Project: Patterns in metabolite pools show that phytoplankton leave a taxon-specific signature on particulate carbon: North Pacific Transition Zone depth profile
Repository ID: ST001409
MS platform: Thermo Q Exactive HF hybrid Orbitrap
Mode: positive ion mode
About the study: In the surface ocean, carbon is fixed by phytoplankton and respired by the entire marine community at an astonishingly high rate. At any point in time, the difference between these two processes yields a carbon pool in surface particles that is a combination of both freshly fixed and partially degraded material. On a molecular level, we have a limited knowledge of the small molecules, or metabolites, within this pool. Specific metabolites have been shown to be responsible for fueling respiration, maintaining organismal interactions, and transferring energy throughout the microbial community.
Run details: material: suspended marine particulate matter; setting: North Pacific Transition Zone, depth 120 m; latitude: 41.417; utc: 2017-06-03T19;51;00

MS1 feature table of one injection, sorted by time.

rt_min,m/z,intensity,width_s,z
8.85,439.211,3.1e4,4,-
8.87,160.133,1.3e5,21,-
8.87,299.884,7.1e4,26,-
8.87,177.055,4.0e4,28,-
8.87,350.849,3.2e4,7,-
8.87,117.102,3.1e4,9,-
8.87,219.124,3.0e4,11,-
8.88,154.134,7.2e4,13,-
8.88,288.862,3.0e4,27,-
8.90,412.941,1.0e5,44,-
8.90,511.892,6.8e4,43,-
8.90,358.270,4.8e4,26,-
8.90,131.162,3.8e4,9,-
8.90,187.955,3.8e4,12,-
8.90,256.263,3.5e4,30,-
8.90,173.128,3.3e4,47,-
8.90,172.110,3.2e4,7,-
8.91,204.964,9.0e4,31,-
8.91,581.576,3.1e4,7,-
8.93,274.274,3.4e4,5,-
8.94,357.015,1.1e5,54,-
8.94,327.200,8.2e4,41,-
8.94,410.943,4.8e4,41,-
8.94,349.884,4.3e4,41,-
8.94,210.112,3.5e4,19,-
8.94,288.934,3.3e4,10,-
8.94,286.936,3.3e4,12,-
8.94,228.069,3.2e4,17,-
8.96,355.017,1.1e5,52,-
8.96,285.971,8.4e4,42,-
8.96,245.150,4.2e4,29,-
8.96,152.118,3.7e4,30,-
8.96,175.087,3.5e4,69,-
8.96,102.075,3.5e4,68,-
8.96,146.092,3.2e4,11,-
8.96,135.102,3.2e4,17,-
8.96,196.144,3.1e4,15,-
8.97,157.085,9.5e4,16,-
8.99,224.095,7.0e4,17,-
8.99,242.947,4.1e4,25,-
8.99,145.076,3.7e4,63,-
8.99,142.123,3.2e4,6,-
8.99,155.118,3.1e4,10,-
9.00,283.973,7.3e4,28,-
9.00,347.886,6.8e4,36,-
9.00,356.279,5.3e4,86,-
9.00,110.080,4.2e4,19,-
9.04,137.071,9.4e4,24,-
9.04,204.982,5.1e4,31,-
9.04,184.108,4.3e4,33,-
9.04,170.092,4.2e4,30,-
9.04,199.181,4.0e4,78,-
9.04,120.066,3.5e4,31,-
9.04,204.113,3.5e4,11,-
9.04,328.203,3.5e4,24,-
9.04,128.107,3.3e4,14,-
9.05,156.079,1.4e5,15,-
9.05,110.084,1.3e5,15,-
9.05,183.098,7.5e4,40,-
9.05,193.063,5.8e4,24,-
9.05,167.118,3.7e4,34,-
9.05,332.924,3.3e4,16,-
9.07,125.045,8.0e4,50,-
9.07,366.051,7.4e4,16,-
9.07,244.944,6.5e4,27,-
9.07,212.895,6.1e4,66,-
9.07,141.031,6.0e4,10,-
9.07,227.521,4.5e4,15,-
9.07,196.108,3.9e4,60,-
9.07,269.035,3.9e4,6,-
9.07,143.154,3.4e4,8,-
9.07,105.045,3.1e4,28,-
9.08,315.301,4.4e4,16,-
9.08,149.071,4.1e4,13,-
9.08,96.058,3.6e4,34,-
9.08,114.055,3.5e4,40,-
9.10,76.103,1.1e5,14,-
9.10,191.093,5.4e4,118,-
9.10,115.060,5.2e4,23,-
9.10,82.066,3.9e4,21,-
9.10,166.050,3.6e4,35,-
9.10,64.065,3.2e4,23,-
9.10,211.144,3.0e4,5,-
9.11,147.984,2.1e5,18,-
9.11,373.094,1.6e5,18,-
9.11,170.118,1.3e5,20,-
9.11,124.112,6.2e4,24,-
9.11,192.888,5.9e4,12,-
9.11,120.096,5.0e4,14,-
9.11,385.197,3.9e4,28,-
9.11,159.077,3.9e4,6,-
9.11,138.091,3.6e4,24,-
9.11,172.097,3.5e4,26,-
9.11,372.088,3.5e4,9,-
9.11,163.087,3.3e4,6,-
9.13,179.054,1.9e5,42,-
9.13,103.956,1.7e5,18,-
9.13,442.869,1.4e5,13,-
9.13,167.068,1.4e5,48,-
9.13,165.063,1.1e5,17,-
